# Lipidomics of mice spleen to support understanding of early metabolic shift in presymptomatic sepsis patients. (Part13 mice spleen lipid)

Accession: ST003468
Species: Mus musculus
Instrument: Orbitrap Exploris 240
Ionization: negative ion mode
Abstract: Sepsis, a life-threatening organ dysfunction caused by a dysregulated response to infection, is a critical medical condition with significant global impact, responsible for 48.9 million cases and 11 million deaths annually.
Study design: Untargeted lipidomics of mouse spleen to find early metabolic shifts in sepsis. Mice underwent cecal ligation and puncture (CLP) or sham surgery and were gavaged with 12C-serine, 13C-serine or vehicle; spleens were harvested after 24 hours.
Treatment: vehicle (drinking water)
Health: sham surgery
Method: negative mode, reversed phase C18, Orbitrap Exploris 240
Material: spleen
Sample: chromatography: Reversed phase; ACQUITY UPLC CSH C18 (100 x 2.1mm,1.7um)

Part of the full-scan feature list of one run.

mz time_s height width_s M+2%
937.104 493 4.3e5 7 -
750.133 493 3.9e5 10 -
931.109 493 3.2e5 5 -
912.454 493 2.1e5 8 -
918.205 493 1.9e5 7 -
875.159 494 8.7e5 10 -
790.559 494 3.6e5 11 -
958.533 494 1.9e5 7 -
897.566 494 1.7e5 6 -
782.494 494 3.2e5 9 -
791.544 494 2.5e5 10 -
883.192 495 1.9e5 5 -
884.053 495 1.6e5 10 -
879.194 496 9.8e5 7 58
758.192 496 3.0e5 7 -
713.145 496 1.8e5 12 -
845.477 496 1.6e5 11 -
595.099 497 5.6e5 7 39
749.522 497 4.9e5 9 -
882.192 497 4.0e5 9 -
878.122 497 2.4e5 10 54
1006.428 497 2.4e5 9 -
967.173 497 2.1e5 10 -
1131.132 497 2.1e5 8 102
1145.093 497 2.1e5 7 109
896.081 497 1.8e5 11 -
829.193 497 1.7e5 9 -
878.551 497 1.6e5 7 -
944.457 498 4.9e5 10 16
794.170 498 4.1e5 8 -
882.487 498 4.0e5 9 -
804.470 498 2.3e5 9 -
892.441 498 2.2e5 7 -
1056.045 498 2.1e5 8 -
814.500 498 1.3e6 9 13
876.470 498 9.3e5 9 16
902.113 498 7.0e5 8 -
892.084 498 6.0e5 9 79
757.190 498 4.4e5 7 -
445.084 498 3.5e5 7 29
877.118 498 2.7e5 9 -
844.473 498 2.7e5 12 -
759.189 498 2.1e5 7 -
830.474 498 1.9e5 9 -
891.435 498 1.7e5 9 -
866.457 498 1.6e5 9 -
795.166 499 6.3e5 7 32
820.187 499 4.4e5 8 56
636.278 499 3.7e5 6 -
969.170 499 1.7e5 10 -
860.492 499 1.7e5 7 -
793.169 500 6.1e5 7 -
904.106 500 3.7e5 7 28
937.181 500 7.2e5 7 92
1085.127 500 4.5e5 7 -
903.108 500 4.0e5 7 -
803.104 501 2.0e5 14 -
1005.166 501 1.8e5 8 -
568.495 502 1.9e5 8 -
1012.445 502 1.8e5 10 -
1007.150 503 3.3e5 10 73
494.106 503 2.1e5 24 -
836.582 503 2.0e5 13 -
963.125 503 1.6e5 7 69
899.564 503 1.6e5 9 -
804.106 503 1.6e5 15 -
929.132 504 3.3e5 9 109
992.072 504 2.8e5 8 72
871.570 505 2.0e5 8 -
221.842 506 5.3e5 47 -
818.158 506 4.2e5 11 -
933.132 506 2.0e5 11 -
819.156 507 3.7e5 11 26
727.108 507 3.1e5 9 52
219.845 508 8.3e5 47 -
817.157 508 5.5e5 11 -
840.575 508 4.6e5 10 -
209.834 508 1.6e5 42 -
804.197 508 1.6e5 11 -
812.544 509 1.4e6 10 15
836.542 509 4.5e5 10 18
776.522 509 2.6e5 9 16
790.537 510 6.5e5 9 19
257.819 510 2.0e5 41 -
808.511 510 1.9e5 11 -
935.113 510 1.6e5 13 -
902.483 511 2.1e5 13 -
953.122 512 6.4e5 9 87
255.822 512 2.0e5 40 -
1097.086 512 3.9e5 9 84
1107.980 512 3.7e5 17 63
762.565 512 3.7e5 25 -
1118.009 512 2.9e5 9 51
1116.011 512 2.6e5 9 -
1105.982 512 2.5e5 17 -
840.515 513 3.0e5 13 -
863.162 513 2.6e5 7 59
936.112 513 1.6e5 9 52
263.889 514 1.6e5 44 -
205.840 515 4.4e5 43 -
207.837 516 4.3e5 42 -
722.513 519 2.6e5 9 13
880.567 520 3.7e5 10 14
341.049 522 2.6e5 40 -
942.538 522 2.2e5 10 17
833.189 522 3.1e5 11 -
567.088 522 2.4e5 9 39
1026.071 523 3.1e5 9 98
748.528 524 1.5e6 9 13
1007.147 524 2.5e5 13 80
521.083 524 1.7e5 10 34
968.084 524 1.6e5 9 97
743.139 525 9.8e5 12 57
947.181 525 5.8e5 11 63
834.190 525 2.8e5 11 -
869.165 525 2.8e5 11 -
801.126 525 2.0e5 15 -
1037.096 525 1.7e5 11 -
896.188 525 1.6e5 11 72
871.163 527 2.6e5 11 49
879.194 528 1.8e5 12 72
892.176 529 1.6e5 12 -
778.560 529 4.4e5 11 16
816.575 529 4.0e5 10 15
709.551 529 2.5e5 9 -
766.537 530 2.9e5 11 17
765.526 530 2.4e5 14 -
1036.541 530 1.8e5 10 -
969.557 530 1.6e5 11 -
261.892 531 2.6e5 43 -
906.584 531 5.5e5 11 19
913.581 531 4.6e5 9 -
764.523 532 5.1e5 15 -
968.554 532 3.3e5 10 -
974.571 532 1.6e5 9 17
740.523 533 5.9e5 11 13
492.109 535 2.3e5 45 -
896.153 535 3.0e5 8 22
798.544 535 2.9e5 9 21
929.131 535 1.8e5 10 -
502.137 536 3.8e5 18 68
229.874 536 2.8e5 52 -
229.921 536 2.5e5 50 -
215.868 537 4.1e5 47 -
803.105 537 4.0e5 8 70
217.866 537 2.8e5 45 -
512.166 537 2.7e5 36 -
231.918 537 1.9e5 45 -
271.921 537 1.6e5 34 -
1148.123 537 1.6e5 9 -
893.154 537 7.5e5 8 68
1131.133 538 3.6e5 8 -
249.978 539 6.1e5 28 -
235.926 539 5.0e5 53 -
239.949 539 4.3e5 20 -
225.897 539 3.9e5 14 -
867.435 539 2.6e5 8 -
981.427 539 2.1e5 8 -
930.623 539 1.8e5 9 -
231.932 539 1.6e5 45 -
1149.126 539 1.6e5 8 -
1013.088 539 5.9e5 9 92
1446.033 539 5.3e5 7 42
995.077 539 4.9e5 12 87
820.479 539 3.1e5 9 18
421.226 539 2.7e5 10 -
988.443 539 2.3e5 10 21
1042.082 539 1.6e5 6 -
852.470 540 1.2e6 10 16
858.486 540 4.9e5 10 14
884.487 540 3.4e5 8 -
807.485 540 2.1e5 8 -
842.459 540 1.7e5 10 -
1135.132 540 1.6e5 7 -
920.457 541 6.0e5 10 19
780.471 541 3.1e5 9 41
864.613 541 2.7e5 11 -
806.474 541 2.5e5 10 -
922.578 541 2.4e5 11 -
491.359 541 2.3e5 14 -
836.494 541 1.9e5 8 -
1468.011 541 1.8e5 7 37
982.428 541 2.4e5 10 -
856.493 541 1.7e5 8 -
843.583 542 2.7e5 9 -
1006.123 543 5.3e5 7 85
788.581 543 1.4e6 14 13
1021.199 544 8.6e5 8 85
970.203 544 5.2e5 7 83
203.087 544 2.9e5 19 -
745.118 544 2.0e5 8 -
977.170 544 2.0e5 7 85
934.204 544 1.6e5 7 -
933.203 544 1.6e5 8 -
943.184 544 7.7e5 8 108
1029.159 544 6.8e5 12 22
461.116 544 4.2e5 10 40
863.162 544 3.2e5 8 69
935.203 544 1.7e5 7 48
202.079 545 9.6e5 20 -
889.197 545 5.3e5 8 68
655.068 545 2.1e5 8 52
935.112 545 1.9e5 11 -
936.111 545 1.8e5 10 -
746.117 545 1.7e5 8 -
981.116 546 4.1e5 10 87
667.141 546 3.5e5 11 -
1456.074 546 2.3e5 7 54
669.140 546 2.0e5 8 -
507.121 546 2.0e5 10 -
1074.166 546 2.6e5 14 -
668.142 546 2.6e5 12 -
595.099 546 1.8e5 7 -
1028.160 547 1.1e6 12 -
801.126 547 4.7e5 8 -
802.127 547 3.9e5 8 44
751.537 547 2.4e5 14 -
954.122 548 1.3e6 10 57
752.523 548 6.5e5 9 16
1483.094 548 3.6e5 9 20
946.474 548 1.8e5 16 -
953.122 548 1.3e6 10 -
816.516 548 5.7e5 16 -
878.486 548 3.2e5 16 21
766.539 548 3.1e5 12 -
969.486 548 2.5e5 12 -
1071.167 549 4.2e5 14 96
862.519 549 3.5e5 12 -
915.538 549 2.6e5 12 -
1038.477 549 2.4e5 12 -
910.522 549 2.3e5 13 -
1044.175 549 2.0e5 8 53
1075.164 549 2.0e5 12 -
898.495 549 1.8e5 13 51
908.517 550 1.5e6 12 -
768.531 550 9.6e5 12 37
830.522 550 5.1e5 11 -
790.539 550 2.0e5 10 22
983.536 550 1.9e5 12 -
1043.175 550 1.7e5 10 -
493.242 550 4.9e5 78 -
1482.091 550 4.3e5 9 -
892.540 550 2.4e5 12 -
1044.492 551 2.0e5 15 -
782.571 551 1.9e5 11 -
909.521 552 7.1e5 11 -
795.550 552 4.0e5 30 -
221.025 552 7.8e5 47 -
976.505 552 5.8e5 13 19
914.533 552 5.6e5 14 -
836.519 552 3.1e5 12 -
893.542 552 1.6e5 12 -
1037.475 553 1.8e5 14 -
814.596 555 8.2e5 11 -
860.542 555 2.0e5 10 -
881.608 556 2.3e5 17 -
346.018 558 2.2e5 78 -
502.138 560 2.5e5 14 59
299.002 562 4.0e5 74 -
229.921 562 2.5e5 14 -
256.955 563 7.6e5 130 -
210.950 564 9.1e5 129 -
877.214 564 2.4e5 24 -
698.513 567 1.4e6 10 12
1003.524 567 3.1e5 15 -
1009.550 567 1.7e5 14 -
1085.128 567 1.5e6 10 97
724.528 567 1.2e6 12 -
821.565 567 2.7e5 15 -
888.536 567 2.3e5 14 -
918.555 567 1.7e5 14 -
794.547 568 6.6e5 15 -
856.537 568 3.6e5 14 -
796.547 568 2.7e5 17 -
936.538 568 1.9e5 13 -
1063.489 568 1.8e5 12 -
1064.492 569 2.3e5 15 20
924.509 569 2.2e5 11 -
1002.520 569 5.3e5 16 -
940.549 569 4.3e5 16 18
801.613 569 2.1e5 12 -
995.502 569 2.0e5 14 -
934.533 570 9.8e5 15 -
936.211 570 2.4e5 10 -
1005.219 570 2.3e5 9 -
889.251 570 2.3e5 9 -
857.540 570 1.8e5 15 -
1132.479 570 1.7e5 14 -
203.087 571 2.5e5 12 -
990.165 571 1.2e6 9 66
1010.122 571 2.8e5 12 -
1070.508 571 2.3e5 16 -
866.161 571 1.6e5 10 -
746.118 571 1.6e5 11 -
1007.124 572 9.9e5 12 -
1030.114 572 2.6e5 9 85
890.251 572 2.4e5 7 33
1004.218 572 1.9e5 9 -
1011.195 572 1.6e5 9 64
933.214 573 3.8e5 10 92
745.116 573 2.0e5 10 -
943.184 573 1.2e6 10 -
889.197 573 6.7e5 10 68
977.171 573 5.6e5 10 -
962.079 573 5.6e5 9 52
863.162 573 4.3e5 10 -
979.174 573 4.0e5 11 -
985.133 573 3.2e5 11 25
953.122 573 2.1e5 18 -
945.182 574 1.4e6 10 48
1008.123 574 9.2e5 11 -
921.150 574 8.1e5 10 73
970.202 574 6.8e5 11 76
996.095 574 6.8e5 9 97
875.145 574 5.8e5 12 71
864.164 574 3.8e5 9 -
960.078 574 3.5e5 9 -
966.207 574 2.9e5 11 -
655.068 574 1.9e5 11 -
975.262 574 1.7e5 9 -
1006.124 575 1.1e6 11 -
1080.143 575 2.0e5 8 -
1022.095 575 1.8e5 9 -
978.175 575 4.3e5 11 -
760.528 575 3.5e5 10 17
827.628 577 2.4e5 12 -
818.530 577 1.7e5 11 -
595.100 577 4.0e5 12 -
982.226 577 3.5e5 11 56
1019.200 577 2.0e5 9 -
1081.144 577 1.9e5 9 61
1048.013 577 1.7e5 7 -
774.544 578 7.3e5 12 -
1095.218 578 3.0e5 9 76
1017.201 578 1.8e5 9 -
801.126 579 4.1e5 13 -
596.101 580 2.1e5 12 -
872.498 580 1.7e5 8 -
597.099 581 1.6e5 12 -
661.369 581 6.6e5 8 85
981.225 581 3.6e5 12 -
671.398 582 7.1e5 9 34
810.527 582 1.9e5 11 -
834.526 582 1.8e5 10 -
599.500 582 1.1e6 8 10
681.427 582 3.4e5 9 -
652.473 582 3.1e5 8 -
877.213 584 2.5e5 10 -
1085.128 585 1.5e6 10 -
922.578 585 1.3e6 12 16
858.526 585 8.1e5 12 18
984.549 585 7.5e5 11 -
1014.089 585 6.8e5 8 58
844.562 585 4.5e5 12 39
920.496 585 4.4e5 12 -
743.138 585 3.9e5 11 62
1052.536 585 3.4e5 13 -
297.047 585 3.2e5 10 -
878.215 585 2.4e5 9 42
871.580 585 2.0e5 11 -
951.233 585 1.9e5 12 -
906.555 585 1.9e5 12 -
967.179 585 1.9e5 11 -
1013.089 586 6.4e5 8 -
594.123 586 2.5e5 8 -
988.484 586 2.2e5 12 -
512.166 586 1.6e5 45 -
990.566 586 2.9e5 13 -
507.121 586 2.3e5 8 28
912.549 586 1.8e5 12 66
1050.151 586 1.6e5 14 77
461.116 587 4.8e5 10 26
776.557 588 4.4e5 12 -
593.122 588 4.0e5 10 -
985.552 588 3.9e5 12 -
926.513 588 2.0e5 12 -
1114.507 588 1.6e5 14 -
792.548 588 1.4e6 20 -
995.074 588 3.5e5 14 -
921.500 588 2.6e5 10 -
1053.539 589 2.1e5 13 -
960.549 590 2.2e5 13 -
898.578 591 3.5e5 14 20
997.076 591 3.2e5 14 61
992.073 592 5.4e5 8 78
1040.120 592 3.7e5 12 59
700.528 592 1.6e5 10 -
977.150 592 3.2e5 10 76
1037.119 593 5.8e5 9 77
1056.043 593 4.8e5 9 104
986.043 593 3.9e5 9 61
816.555 593 2.3e5 9 17
963.119 594 8.5e5 9 77
1048.012 594 7.2e5 9 58
982.044 594 5.6e5 9 99
1046.013 594 5.5e5 9 -
1028.160 594 4.0e5 28 28
1037.981 594 1.6e5 7 -
1071.166 594 9.2e5 9 95
690.508 594 3.5e5 9 -
